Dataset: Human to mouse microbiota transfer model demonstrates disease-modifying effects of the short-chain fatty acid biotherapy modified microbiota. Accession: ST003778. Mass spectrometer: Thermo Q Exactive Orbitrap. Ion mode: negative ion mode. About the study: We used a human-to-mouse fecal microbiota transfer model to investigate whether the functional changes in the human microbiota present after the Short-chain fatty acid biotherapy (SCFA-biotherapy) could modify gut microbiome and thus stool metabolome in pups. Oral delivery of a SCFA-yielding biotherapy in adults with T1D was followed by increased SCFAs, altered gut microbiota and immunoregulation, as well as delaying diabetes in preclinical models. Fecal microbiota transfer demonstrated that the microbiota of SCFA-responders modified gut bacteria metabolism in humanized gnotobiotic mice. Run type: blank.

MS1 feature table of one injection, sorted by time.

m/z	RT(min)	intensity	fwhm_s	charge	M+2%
473.2809	3.15	4.6e4	25	-	-
367.3570	3.17	5.1e4	17	-	-
99.0198	3.17	5.1e4	13	-	-
130.0408	3.17	3.3e4	20	-	-
149.0092	3.18	7.2e4	14	-	-
167.0373	3.18	6.6e4	13	-	-
179.0562	3.18	3.6e4	26	-	-
240.0592	3.20	1.4e5	15	-	-
166.0397	3.20	6.9e4	14	-	-
225.0249	3.20	4.0e4	8	-	-
297.0468	3.22	9.2e4	39	-	-
224.0281	3.22	6.0e4	16	-	-
337.2051	3.22	3.8e4	22	-	-
144.0663	3.22	3.6e4	20	-	-
241.0560	3.23	8.8e4	18	-	-
353.1997	3.23	8.0e4	15	-	-
91.0216	3.25	9.4e4	18	-	-
172.9578	3.28	3.6e4	9	-	-
266.1510	3.29	8.0e4	12	-	-
311.2952	3.31	1.4e5	29	1	-
297.1526	3.31	8.8e4	18	-	-
385.1171	3.31	7.6e4	18	-	-
270.2520	3.31	4.9e4	27	-	-
282.9103	3.31	3.5e4	47	-	-
297.2797	3.31	3.4e4	8	-	-
334.8771	3.31	3.4e4	11	-	-
397.2248	3.32	5.4e4	18	-	-
317.1392	3.32	4.9e4	20	-	-
396.2171	3.32	3.4e4	18	-	-
255.1967	3.34	5.3e4	25	-	-
160.9692	3.34	4.2e4	54	-	-
281.2324	3.34	3.8e4	7	-	-
327.1810	3.34	3.4e4	8	-	-
249.1493	3.36	9.3e4	35	-	-
326.1872	3.36	5.7e4	23	-	-
147.0667	3.36	4.6e4	10	-	-
100.0402	3.36	3.8e4	26	-	-
495.2902	3.36	3.5e4	10	-	-
309.1724	3.37	1.5e5	36	-	-
110.0358	3.37	3.9e4	5	-	-
451.3606	3.37	3.6e4	13	-	-
283.2311	3.39	7.8e4	26	-	-
260.9285	3.39	4.4e4	54	-	-
281.2647	3.39	4.0e4	88	-	-
227.1658	3.39	3.4e4	23	-	-
299.2586	3.40	8.0e4	9	-	-
133.0516	3.40	6.9e4	7	-	-
121.0517	3.40	6.5e4	16	-	-
105.0456	3.40	5.3e4	9	-	-
130.0407	3.40	4.7e4	7	-	-
144.0663	3.40	3.6e4	27	-	-
263.1285	3.42	5.0e4	22	-	-
238.0720	3.42	4.2e4	17	-	-
277.1438	3.42	4.1e4	34	-	-
210.0777	3.42	3.7e4	15	-	-
225.1719	3.42	3.3e4	7	-	-
255.2047	3.43	8.8e4	26	-	-
321.1729	3.43	4.6e4	23	-	-
262.9757	3.43	4.5e4	7	-	-
248.0794	3.45	4.6e4	14	-	-
187.0610	3.45	4.3e4	27	-	-
239.2012	3.45	4.3e4	16	-	-
188.9305	3.45	4.1e4	13	-	-
185.1182	3.45	3.5e4	29	-	-
255.2604	3.47	8.5e4	13	-	-
254.2206	3.47	4.4e4	31	-	-
329.8819	3.47	3.3e4	5	-	-
225.1850	3.48	6.4e4	16	-	-
269.2119	3.48	6.4e4	32	-	-
91.0219	3.50	8.7e4	11	-	-
368.8687	3.50	4.0e4	15	-	-
158.0821	3.50	3.9e4	39	-	-
246.9416	3.50	3.7e4	14	-	-
166.9834	3.50	3.5e4	50	-	-
187.0973	3.51	1.1e5	24	-	-
159.1024	3.51	3.3e4	14	-	-
222.0769	3.53	7.9e4	12	-	-
118.0408	3.53	7.1e4	7	-	-
214.1891	3.53	6.2e4	16	-	-
186.0778	3.53	5.7e4	18	-	-
255.1879	3.53	5.2e4	8	-	-
154.9421	3.53	5.1e4	38	-	-
130.0408	3.53	4.2e4	5	-	-
241.1442	3.56	6.7e4	10	-	-
271.2275	3.56	6.5e4	30	-	-
168.9891	3.56	5.6e4	8	-	-
144.9811	3.56	3.9e4	27	-	-
397.2249	3.56	3.6e4	19	-	-
451.3605	3.56	3.5e4	13	-	-
251.1647	3.57	8.3e4	68	-	-
195.1388	3.57	7.1e4	11	-	-
212.9789	3.57	5.9e4	7	-	-
236.0949	3.57	5.1e4	8	-	-
305.2484	3.57	4.5e4	47	-	-
451.2952	3.57	3.9e4	77	-	-
269.1390	3.59	4.4e4	15	-	-
295.1547	3.59	3.8e4	15	-	-
277.1808	3.59	3.7e4	23	-	-
225.1719	3.59	3.5e4	7	-	-
190.0507	3.59	3.5e4	21	-	-
335.2223	3.61	9.9e4	37	-	-
300.2047	3.61	6.3e4	18	-	-
295.1817	3.61	4.9e4	19	-	-
140.9335	3.61	3.6e4	12	-	-
303.2328	3.62	1.1e5	38	1	-
124.0013	3.62	3.9e4	34	-	-
377.1579	3.62	3.7e4	20	-	-
302.2203	3.62	3.5e4	23	-	-
221.8003	3.62	3.4e4	16	-	-
91.0218	3.64	7.2e4	7	-	-
288.8855	3.65	4.1e4	10	-	-
313.1808	3.65	4.0e4	9	-	-
317.2118	3.67	4.9e4	20	-	-
267.1597	3.67	3.8e4	9	-	-
344.8531	3.67	3.8e4	20	-	-
372.8777	3.67	3.7e4	65	-	-
183.1388	3.68	4.3e4	18	-	-
562.7980	3.68	3.5e4	20	-	-
197.1544	3.68	3.4e4	30	-	-
229.1808	3.70	3.4e4	19	-	-
303.1962	3.72	7.1e4	20	-	-
179.0561	3.72	3.9e4	23	-	-
234.1579	3.72	3.7e4	10	-	-
136.0400	3.72	3.4e4	15	-	-
211.1337	3.73	9.5e4	52	-	-
87.0449	3.73	7.9e4	72	-	-
187.1336	3.73	3.9e4	19	-	-
145.0511	3.75	1.2e5	12	-	-
132.0565	3.75	1.2e5	8	-	-
91.0300	3.75	1.2e5	4	-	-
136.0513	3.75	1.1e5	4	-	-
111.0562	3.75	8.3e4	6	-	-
138.0670	3.75	6.5e4	6	-	-
110.0358	3.75	6.3e4	13	-	-
92.0252	3.75	6.3e4	5	-	-
133.0515	3.75	5.6e4	7	-	-
150.0670	3.75	4.8e4	8	-	-
93.0091	3.75	4.0e4	7	-	-
147.0667	3.75	3.8e4	32	-	-
105.0455	3.75	3.7e4	11	-	-
122.0359	3.75	3.4e4	7	-	-
319.2273	3.76	6.1e4	20	-	-
169.1231	3.76	5.7e4	16	-	-
426.8592	3.76	3.7e4	22	-	-
666.0579	3.76	3.5e4	7	-	-
125.0969	3.78	4.6e4	29	-	-
213.1493	3.78	4.5e4	29	-	-
205.1230	3.78	4.5e4	17	-	-
263.1286	3.78	4.3e4	18	-	-
288.8852	3.78	4.1e4	10	-	-
458.8286	3.78	3.9e4	20	-	-
99.0813	3.79	1.1e5	30	-	-
209.1544	3.79	5.0e4	18	-	-
227.0922	3.79	4.6e4	53	-	-
249.1857	3.79	4.4e4	49	-	-
157.1124	3.81	1.1e5	7	-	-
157.1443	3.81	8.9e4	4	-	-
253.1440	3.81	8.3e4	13	-	-
197.0453	3.81	4.3e4	22	-	-
221.1815	3.82	3.3e4	25	-	-
270.2071	3.84	8.4e4	11	-	-
206.1628	3.84	6.0e4	8	-	-
164.0714	3.84	5.1e4	49	-	-
141.0191	3.84	4.9e4	40	-	-
282.9105	3.84	4.5e4	35	-	-
451.3605	3.84	3.7e4	8	-	-
85.0292	3.84	3.6e4	49	-	-
336.2256	3.84	3.6e4	11	-	-
199.1797	3.84	3.5e4	7	-	-
495.2907	3.86	3.5e4	34	-	-
199.1338	3.87	7.4e4	67	-	-
162.9821	3.87	6.9e4	8	-	-
257.1542	3.87	5.9e4	9	-	-
432.8145	3.87	3.6e4	26	-	-
335.8992	3.87	3.4e4	26	-	-
157.0998	3.89	7.6e4	10	-	-
260.9285	3.89	5.4e4	13	-	-
281.2324	3.89	3.7e4	27	-	-
155.1074	3.90	1.3e5	12	-	-
157.1487	3.90	5.2e4	7	-	-
319.1911	3.90	3.9e4	10	-	-
139.0399	3.90	3.3e4	15	-	-
288.8962	3.92	4.7e4	11	-	-
401.8704	3.92	4.1e4	28	-	-
145.9834	3.93	6.5e4	87	-	-
326.8509	3.93	4.4e4	81	-	-
333.2062	3.93	3.7e4	24	-	-
311.8912	3.93	3.4e4	6	-	-
198.9541	3.96	7.0e4	117	-	-
167.0372	3.96	4.6e4	13	-	-
255.1967	3.96	3.6e4	9	-	-
100.9883	3.98	3.9e4	19	-	-
272.1863	4.00	6.0e4	10	-	-
344.8528	4.00	3.6e4	31	-	-
211.0974	4.03	4.3e4	32	-	-
134.9729	4.04	4.0e4	25	-	-
173.1180	4.06	6.7e4	11	-	-
562.7971	4.06	4.1e4	27	-	-
277.1441	4.06	3.6e4	13	-	-
141.0919	4.07	7.5e4	16	-	-
